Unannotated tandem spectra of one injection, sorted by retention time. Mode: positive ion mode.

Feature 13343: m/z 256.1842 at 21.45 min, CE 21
m/z | intensity
125.107 | 1
194.009 | 4
256.184 | 100

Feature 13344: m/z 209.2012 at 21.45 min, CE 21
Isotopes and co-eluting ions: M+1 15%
m/z | intensity
149.023 | 4
167.034 | 1
209.201 | 100

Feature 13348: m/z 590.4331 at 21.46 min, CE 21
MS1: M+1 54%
m/z | intensity
69.089 | 14
76.912 | 13
102.128 | 100
138.880 | 13
222.987 | 13
235.270 | 14
330.844 | 23
590.431 | 20

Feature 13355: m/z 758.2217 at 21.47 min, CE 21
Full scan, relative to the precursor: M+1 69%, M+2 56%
m/z | intensity
97.001 | 3
97.909 | 3
141.137 | 3
149.045 | 5
162.863 | 3
167.055 | 5
221.084 | 7
225.044 | 4
229.811 | 4
239.095 | 7
281.051 | 16
285.009 | 3
295.104 | 3
299.062 | 33
301.066 | 3
306.802 | 3
341.019 | 7
344.977 | 5
355.071 | 11
359.028 | 14
362.246 | 3
415.036 | 17
429.089 | 16
503.108 | 16
648.763 | 3
758.222 | 100

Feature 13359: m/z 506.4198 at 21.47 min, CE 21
m/z | intensity
73.912 | 46
79.905 | 47
86.061 | 51
116.107 | 100
190.136 | 58
208.005 | 51
220.924 | 57
270.765 | 50
354.193 | 54

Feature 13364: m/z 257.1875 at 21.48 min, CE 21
m/z | intensity
54.987 | 1
61.049 | 1
67.073 | 1
103.132 | 1
195.013 | 3
196.005 | 1
254.235 | 1
257.188 | 100

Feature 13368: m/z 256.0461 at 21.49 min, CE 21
m/z | intensity
125.107 | 8
157.079 | 9
194.009 | 69
256.046 | 100

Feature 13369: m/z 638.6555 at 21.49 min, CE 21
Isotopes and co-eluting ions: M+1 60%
m/z | intensity
102.128 | 100
140.128 | 15
181.083 | 14
332.361 | 16

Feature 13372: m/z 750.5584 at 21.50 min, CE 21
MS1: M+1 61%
m/z | intensity
88.112 | 100
750.558 | 53

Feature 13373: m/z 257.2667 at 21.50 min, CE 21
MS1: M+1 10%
m/z | intensity
84.016 | 1
88.076 | 1
118.036 | 1
129.134 | 1
195.013 | 3
196.005 | 1
257.267 | 100

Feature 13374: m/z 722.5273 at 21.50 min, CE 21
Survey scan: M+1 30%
m/z | intensity
81.870 | 2
87.961 | 2
136.015 | 2
173.977 | 2
341.294 | 2
391.460 | 2
495.266 | 9
551.328 | 20
607.391 | 25
639.175 | 3
663.453 | 30
722.527 | 100

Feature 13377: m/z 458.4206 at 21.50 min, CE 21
m/z | intensity
65.080 | 81
70.929 | 98
331.046 | 86
440.372 | 100

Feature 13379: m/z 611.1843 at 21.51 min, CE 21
m/z | intensity
89.906 | 15
297.337 | 15
305.112 | 15
355.070 | 30
356.071 | 40
420.054 | 14
522.907 | 15
537.535 | 28
585.165 | 15
611.185 | 100

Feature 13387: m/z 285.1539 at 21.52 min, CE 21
m/z | intensity
102.009 | 10
116.966 | 47
129.043 | 7
129.049 | 8
159.013 | 78
201.060 | 51
241.092 | 28
243.107 | 89
285.154 | 100

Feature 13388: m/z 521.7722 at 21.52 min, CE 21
m/z | intensity
59.887 | 15
144.002 | 19
155.045 | 14
201.992 | 16
330.845 | 100
507.318 | 21
521.771 | 37

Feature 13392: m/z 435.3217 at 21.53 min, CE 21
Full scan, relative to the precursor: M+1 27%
m/z | intensity
88.987 | 30
245.308 | 29
341.341 | 36
435.325 | 100

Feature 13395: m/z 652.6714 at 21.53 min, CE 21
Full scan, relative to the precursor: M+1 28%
m/z | intensity
88.112 | 100
126.980 | 6
136.911 | 6
138.074 | 6
179.814 | 7
188.942 | 7
293.095 | 8
327.197 | 6
327.337 | 11
377.315 | 7
395.362 | 8
444.703 | 7
565.564 | 9
652.674 | 39

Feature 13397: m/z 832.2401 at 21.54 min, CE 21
m/z | intensity
111.852 | 7
158.964 | 7
161.881 | 7
167.116 | 7
170.190 | 14
199.075 | 7
221.084 | 9
234.971 | 7
239.096 | 14
281.051 | 12
299.062 | 16
355.070 | 67
359.027 | 10
680.391 | 8
832.239 | 100

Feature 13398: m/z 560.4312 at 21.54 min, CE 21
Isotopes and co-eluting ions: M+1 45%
m/z | intensity
64.017 | 72
71.097 | 74
88.112 | 72
90.963 | 68
129.153 | 64
138.883 | 65
170.154 | 100
241.022 | 66
407.053 | 71
481.752 | 71
509.003 | 72

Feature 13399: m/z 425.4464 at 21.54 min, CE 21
m/z | intensity
72.921 | 31
125.064 | 34
293.003 | 33
330.274 | 34
355.857 | 43
365.791 | 100
383.801 | 48

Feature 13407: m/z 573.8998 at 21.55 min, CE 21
m/z | intensity
161.144 | 92
200.813 | 91
293.237 | 100
389.864 | 84

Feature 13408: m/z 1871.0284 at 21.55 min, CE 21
m/z | intensity
157.051 | 77
189.257 | 92
203.164 | 95
210.885 | 96
307.538 | 96
308.786 | 100
317.711 | 85
396.497 | 88
594.956 | 91
595.020 | 91
692.767 | 89
797.399 | 84
852.223 | 94
857.553 | 89
1142.477 | 84

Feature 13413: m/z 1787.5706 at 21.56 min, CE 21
m/z | intensity
213.181 | 71
333.759 | 80
416.743 | 79
691.874 | 100
810.148 | 73
1007.670 | 83
1135.968 | 77

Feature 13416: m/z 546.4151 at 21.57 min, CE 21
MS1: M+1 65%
m/z | intensity
58.010 | 42
80.948 | 38
83.992 | 44
132.091 | 42
156.139 | 100
169.071 | 39
170.073 | 46
299.997 | 41
311.809 | 36
400.416 | 43
413.257 | 46
423.365 | 40

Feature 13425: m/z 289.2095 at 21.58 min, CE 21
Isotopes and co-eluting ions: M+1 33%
m/z | intensity
88.112 | 100
89.964 | 7
104.984 | 8
114.987 | 10
124.832 | 9
137.076 | 8
162.950 | 8
170.087 | 8
203.085 | 44

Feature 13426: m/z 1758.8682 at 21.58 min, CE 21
m/z | intensity
151.003 | 82
153.723 | 82
155.488 | 84
202.043 | 100
216.645 | 86
236.917 | 86
239.332 | 73
304.677 | 81
313.250 | 86
377.508 | 78
403.289 | 84
511.843 | 80
535.970 | 85
678.877 | 88
901.965 | 86
1130.242 | 93
1233.344 | 86
1478.442 | 87

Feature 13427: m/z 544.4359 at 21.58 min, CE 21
m/z | intensity
58.916 | 88
66.912 | 90
83.102 | 82
89.078 | 89
170.108 | 79
191.137 | 86
224.020 | 100
253.290 | 83
304.904 | 79

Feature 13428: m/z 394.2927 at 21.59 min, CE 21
m/z | intensity
71.086 | 57
74.890 | 49
111.017 | 40
119.138 | 51
149.024 | 54
164.004 | 42
209.118 | 100
237.930 | 51
394.297 | 74

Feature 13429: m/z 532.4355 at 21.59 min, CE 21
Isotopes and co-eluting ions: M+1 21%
m/z | intensity
105.978 | 22
142.123 | 100
306.785 | 23
419.037 | 22

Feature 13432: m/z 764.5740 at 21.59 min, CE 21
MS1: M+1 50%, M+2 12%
m/z | intensity
102.128 | 100
764.574 | 33

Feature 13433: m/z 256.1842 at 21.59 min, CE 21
m/z | intensity
88.076 | 1
125.107 | 1
157.080 | 1
194.009 | 4
256.184 | 100

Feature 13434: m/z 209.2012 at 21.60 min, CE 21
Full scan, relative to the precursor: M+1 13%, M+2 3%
m/z | intensity
149.023 | 4
167.034 | 1
209.201 | 100

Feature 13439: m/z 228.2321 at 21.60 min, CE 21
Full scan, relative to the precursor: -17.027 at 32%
m/z | intensity
168.175 | 16
228.232 | 100

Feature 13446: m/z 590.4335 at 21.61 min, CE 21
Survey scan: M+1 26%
m/z | intensity
102.128 | 100
140.973 | 17
153.916 | 15
286.722 | 16
330.845 | 34
590.434 | 29

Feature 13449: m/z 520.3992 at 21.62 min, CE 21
m/z | intensity
86.925 | 72
102.128 | 100
103.868 | 55
120.916 | 61
135.987 | 58
274.105 | 59
303.089 | 50
304.823 | 67
308.059 | 62
328.851 | 62
367.864 | 53
415.944 | 57

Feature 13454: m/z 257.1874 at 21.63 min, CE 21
m/z | intensity
85.937 | 1
126.996 | 1
128.143 | 1
194.010 | 1
195.012 | 2
196.005 | 1
197.032 | 1
216.918 | 1
222.099 | 1
257.188 | 100

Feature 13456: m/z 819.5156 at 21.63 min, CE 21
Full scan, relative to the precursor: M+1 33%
m/z | intensity
91.067 | 39
113.001 | 44
156.175 | 100
215.985 | 40
303.938 | 38
392.204 | 37
646.625 | 37
709.463 | 44

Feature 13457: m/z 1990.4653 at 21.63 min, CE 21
m/z | intensity
152.564 | 75
194.602 | 65
259.483 | 75
765.858 | 77
1002.280 | 82
1006.144 | 85
1228.811 | 94
1450.162 | 100
1699.907 | 93

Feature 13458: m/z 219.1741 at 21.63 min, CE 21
m/z | intensity
61.045 | 2
111.968 | 2
114.125 | 2
120.009 | 2
154.144 | 2
208.958 | 2
219.174 | 100

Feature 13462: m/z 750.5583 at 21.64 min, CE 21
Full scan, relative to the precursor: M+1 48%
m/z | intensity
88.112 | 100
750.558 | 57

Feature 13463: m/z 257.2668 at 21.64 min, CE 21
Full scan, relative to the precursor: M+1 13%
m/z | intensity
52.035 | 1
57.914 | 1
140.990 | 1
195.013 | 2
196.006 | 2
210.186 | 1
257.267 | 100

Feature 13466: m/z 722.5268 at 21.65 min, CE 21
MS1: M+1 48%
m/z | intensity
278.344 | 2
294.955 | 2
341.148 | 3
495.266 | 9
551.328 | 22
607.391 | 30
663.454 | 32
722.527 | 100

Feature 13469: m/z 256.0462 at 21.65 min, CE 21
m/z | intensity
88.076 | 8
125.107 | 10
194.009 | 57
256.046 | 100

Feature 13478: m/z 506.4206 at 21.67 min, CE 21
m/z | intensity
88.112 | 71
116.107 | 100
153.011 | 55
246.928 | 55
304.980 | 59
320.174 | 53
344.894 | 59
382.690 | 55

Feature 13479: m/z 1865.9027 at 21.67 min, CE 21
m/z | intensity
283.253 | 77
340.705 | 82
394.287 | 85
396.515 | 88
634.258 | 83
652.460 | 82
659.458 | 77
792.396 | 81
975.913 | 100
993.005 | 91

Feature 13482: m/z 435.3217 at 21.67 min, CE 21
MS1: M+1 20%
m/z | intensity
74.064 | 21
202.088 | 21
214.103 | 21
219.757 | 21
372.724 | 22
395.811 | 24
435.327 | 100

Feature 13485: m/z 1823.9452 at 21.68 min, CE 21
m/z | intensity
156.938 | 77
167.557 | 89
195.396 | 88
211.732 | 82
227.185 | 83
242.180 | 88
442.420 | 100
467.373 | 85
583.369 | 86
741.414 | 91
831.799 | 93
1146.525 | 89

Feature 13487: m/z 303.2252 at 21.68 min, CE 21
m/z | intensity
77.898 | 8
88.112 | 9
102.128 | 100
203.070 | 7

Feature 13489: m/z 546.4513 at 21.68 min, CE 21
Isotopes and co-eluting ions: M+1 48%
m/z | intensity
78.091 | 38
92.017 | 34
156.138 | 100
171.965 | 44
191.073 | 32

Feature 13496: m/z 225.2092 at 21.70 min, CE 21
m/z | intensity
88.112 | 19
100.112 | 100
102.128 | 77
143.118 | 15

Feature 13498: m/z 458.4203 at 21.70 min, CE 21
m/z | intensity
61.938 | 47
66.990 | 46
88.112 | 82
89.018 | 46
192.122 | 45
202.066 | 100
208.038 | 47
209.773 | 50
413.839 | 50

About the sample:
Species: Homo sapiens; human cytomegalovirus
Instrument: Thermo Orbitrap Exploris 240
Study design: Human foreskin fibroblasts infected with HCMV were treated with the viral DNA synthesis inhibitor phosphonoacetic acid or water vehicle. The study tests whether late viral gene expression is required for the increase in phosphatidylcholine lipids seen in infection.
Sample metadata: dose: 100 ug/mL; treatment: HCMV infection with phosphonoacetic acid; time: 72 hours post infection; method: positive mode, reversed phase C18; material: cultured primary fibroblast cells; strain: primary human foreskin fibroblasts (HFF)
Title: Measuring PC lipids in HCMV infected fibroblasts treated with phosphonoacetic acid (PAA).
